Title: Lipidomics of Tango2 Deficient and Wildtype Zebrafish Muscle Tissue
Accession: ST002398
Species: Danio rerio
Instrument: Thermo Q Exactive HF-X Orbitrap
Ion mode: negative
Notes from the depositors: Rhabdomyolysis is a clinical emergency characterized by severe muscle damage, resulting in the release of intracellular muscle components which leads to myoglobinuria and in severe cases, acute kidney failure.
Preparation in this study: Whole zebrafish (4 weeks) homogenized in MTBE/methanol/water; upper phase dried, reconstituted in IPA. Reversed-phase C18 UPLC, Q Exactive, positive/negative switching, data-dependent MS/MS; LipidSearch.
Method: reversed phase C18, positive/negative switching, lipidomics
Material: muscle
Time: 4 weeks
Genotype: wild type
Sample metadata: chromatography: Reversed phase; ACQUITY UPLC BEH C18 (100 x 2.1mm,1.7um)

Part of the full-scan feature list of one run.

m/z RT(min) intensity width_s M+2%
279.2333 10.06 3.3e6 9 -
1643.1175 10.06 3.3e6 6 64
885.5523 10.08 1.1e8 6 16
1522.0904 10.08 1.2e7 6 53
1496.0730 10.08 7.7e6 6 55
911.5686 10.08 3.5e6 7 -
738.5103 10.10 9.0e7 7 -
1548.1073 10.10 7.8e6 7 49
1620.1616 10.10 3.9e6 6 -
764.5237 10.12 1.0e8 7 14
688.4941 10.12 7.6e6 9 -
1611.1414 10.12 3.3e6 12 -
836.5833 10.14 8.0e7 6 16
777.5636 10.14 1.3e7 7 -
862.6001 10.14 1.3e7 7 -
1573.1096 10.14 4.1e6 7 -
1636.1571 10.14 3.8e6 10 74
904.6120 10.14 3.4e6 7 -
852.5785 10.16 1.2e8 7 29
792.5569 10.16 5.3e7 7 26
698.5596 10.16 2.0e7 7 11
840.5796 10.16 1.6e7 7 -
744.5674 10.16 1.3e7 6 -
780.5578 10.16 6.3e6 7 -
867.5983 10.16 3.7e6 7 -
1584.1154 10.16 3.5e6 10 -
878.5941 10.20 2.4e7 12 -
734.5137 10.20 1.9e7 7 13
808.5526 10.20 1.4e7 7 21
761.5841 10.20 1.2e7 7 11
701.5620 10.20 1.1e7 7 -
1554.0905 10.20 3.8e6 6 -
785.5840 10.22 2.5e7 7 14
725.5623 10.22 2.5e7 7 11
861.5520 10.22 1.5e7 7 18
728.5706 10.22 8.0e6 7 -
752.5704 10.22 6.9e6 7 -
218.8802 10.22 3.5e6 11 -
1504.0762 10.22 3.1e6 6 76
746.5154 10.24 2.8e8 7 -
689.5620 10.24 2.0e7 9 13
749.5837 10.24 1.8e7 7 10
554.5167 10.24 8.9e6 7 -
1530.0926 10.24 8.8e6 7 60
1521.0564 10.24 3.1e6 5 -
1466.0624 10.24 3.1e6 6 38
772.5309 10.26 1.2e8 9 19
776.5246 10.26 8.9e7 7 13
714.5100 10.26 7.5e7 7 -
764.5500 10.26 3.8e7 5 -
797.6069 10.26 3.7e7 7 12
704.5254 10.26 2.3e7 7 9
737.5856 10.26 1.8e7 6 10
1556.1064 10.26 6.4e6 12 45
1498.0879 10.26 4.5e6 6 66
1492.0776 10.26 4.1e6 6 -
1518.0929 10.26 4.0e6 7 52
600.5229 10.26 3.5e6 6 -
740.5258 10.28 1.4e8 7 -
575.5400 10.28 7.2e7 7 7
529.5343 10.28 6.9e7 7 7
565.5109 10.28 9.1e6 9 34
1524.1088 10.28 8.2e6 7 35
574.5338 10.28 4.6e6 7 -
528.5280 10.28 4.0e6 7 -
1460.0735 10.28 3.5e6 6 -
790.5646 10.30 7.9e7 7 -
730.5416 10.30 4.4e7 7 11
1486.0889 10.30 4.5e6 7 -
1601.1616 10.30 3.3e6 7 -
816.5794 10.32 8.9e7 7 -
756.5570 10.32 4.4e7 7 11
1562.1275 10.32 4.3e6 10 33
834.5681 10.32 3.3e6 10 -
1536.1080 10.34 8.1e6 7 49
1510.0906 10.34 5.9e6 6 91
764.5254 10.36 2.7e8 7 14
834.5316 10.36 3.0e7 30 -
775.5486 10.36 1.1e7 9 -
858.5913 10.36 5.4e6 7 -
1530.0572 10.36 5.4e6 5 -
832.5144 10.36 3.6e6 7 -
812.5838 10.39 1.9e7 6 -
838.5992 10.39 1.0e7 6 -
884.6057 10.39 7.2e6 6 21
778.5768 10.39 3.8e6 6 -
904.6099 10.41 2.7e7 6 -
850.6004 10.41 1.3e7 6 -
1598.1199 10.41 8.7e6 6 79
887.5679 10.41 7.3e6 7 13
752.5630 10.41 6.4e6 7 -
767.5425 10.43 1.2e7 12 -
844.5899 10.43 9.9e6 7 -
1624.1447 10.43 6.6e6 6 49
868.5623 10.43 4.3e6 6 48
552.5012 10.43 3.2e6 7 -
878.5942 10.45 3.5e8 7 17
818.5734 10.45 1.4e8 7 15
1712.1894 10.45 1.6e7 5 61
591.5738 10.45 6.4e6 7 12
1650.1750 10.45 4.9e6 7 84
946.5822 10.45 4.0e6 6 -
782.5734 10.45 3.7e6 19 -
1574.1210 10.47 8.2e6 7 48
866.5938 10.47 7.3e6 12 -
1543.1488 10.47 5.8e6 6 52
1594.1242 10.47 4.3e6 6 81
1582.1208 10.47 3.1e6 9 -
740.5258 10.49 1.3e8 6 -
709.5539 10.49 8.5e7 7 9
808.5150 10.49 3.1e6 43 -
760.5310 10.51 8.6e7 7 -
722.5153 10.51 6.2e7 7 12
748.5310 10.51 5.9e7 7 13
752.5257 10.51 2.5e7 7 -
842.5950 10.51 8.9e6 16 -
906.6227 10.51 7.1e6 12 20
708.5475 10.51 5.6e6 6 -
728.5264 10.53 2.4e7 7 -
702.5106 10.53 7.3e6 9 -
568.5325 10.53 5.0e6 7 -
788.5841 10.55 7.6e6 7 -
728.5628 10.55 4.3e6 7 -
872.6052 10.57 2.0e7 6 18
812.5831 10.57 8.2e6 6 -
770.5361 10.57 4.9e6 6 -
898.6209 10.59 2.6e7 6 19
796.5507 10.59 8.9e6 7 19
816.5556 10.61 2.8e7 6 -
838.5991 10.61 1.6e7 6 15
858.5299 10.61 5.0e6 8 -
795.5521 10.61 3.0e6 14 -
1582.0873 10.63 2.5e7 6 45
327.2335 10.63 3.3e6 8 -
790.5417 10.65 7.7e8 8 14
778.5631 10.65 2.4e8 9 12
718.5412 10.65 1.3e8 9 11
1524.1046 10.65 4.0e7 6 55
1576.1366 10.65 1.2e7 9 52
1512.1251 10.65 1.1e7 6 41
480.3103 10.65 3.5e6 10 -
1550.1200 10.67 9.3e7 6 50
1538.1413 10.67 5.2e7 8 52
794.5732 10.67 7.5e6 6 -
218.8785 10.67 5.4e6 18 -
255.2334 10.67 3.8e6 9 -
804.5784 10.70 8.7e8 9 14
744.5571 10.70 4.2e8 10 12
1564.1568 10.70 1.1e8 8 49
854.5942 10.70 2.5e7 9 -
281.2492 10.70 6.1e6 9 -
1614.1721 10.70 5.9e6 8 -
218.8816 10.70 3.9e6 9 -
1590.1724 10.72 3.6e7 8 50
698.5145 10.72 4.2e6 8 -
582.5119 10.74 3.2e7 6 8
536.5061 10.74 3.0e7 6 8
1508.1094 10.74 8.9e6 6 56
821.5675 10.74 3.6e6 11 -
748.5309 10.76 7.7e7 8 -
736.5310 10.76 1.6e7 6 14
762.5458 10.76 1.3e7 8 -
572.4831 10.76 4.5e6 6 -
715.5785 10.78 1.3e7 8 12
775.5998 10.78 1.2e7 8 -
1534.1250 10.78 4.1e6 8 51
1544.1295 10.78 3.2e6 6 50
810.5681 10.80 6.8e7 6 15
784.5523 10.80 5.2e7 6 14
856.6100 10.80 3.3e7 8 15
796.5890 10.80 1.6e7 8 14
1570.1477 10.80 5.8e6 6 54
830.5944 10.82 2.3e8 13 15
770.5730 10.82 1.1e8 13 13
1616.1872 10.82 1.0e7 13 53
863.5684 10.82 5.8e6 9 -
1596.1622 10.82 5.2e6 6 52
754.5417 10.82 4.6e6 20 -
892.6096 10.82 4.6e6 6 -
820.5628 10.82 3.4e6 9 -
1552.1376 10.86 1.2e7 6 48
1528.1344 10.86 8.6e6 6 36
1502.1199 10.86 7.3e6 8 40
1579.1665 10.86 5.6e6 11 24
766.5415 10.89 3.2e8 6 13
690.5100 10.89 8.0e6 8 -
724.5310 10.89 7.5e6 9 -
1534.0884 10.89 6.8e6 5 -
794.5592 10.89 5.8e6 6 -
1526.1187 10.89 3.8e6 9 -
716.5258 10.91 1.7e8 8 -
732.5572 10.91 3.3e7 8 11
864.6151 10.91 2.8e7 6 15
1540.1369 10.91 1.4e7 6 48
1510.0892 10.91 8.5e6 6 43
1514.1210 10.91 6.5e6 6 -
1484.0732 10.91 6.3e6 6 92
1460.0731 10.91 4.3e6 6 55
810.5301 10.91 4.1e6 16 -
906.6256 10.91 3.4e6 10 -
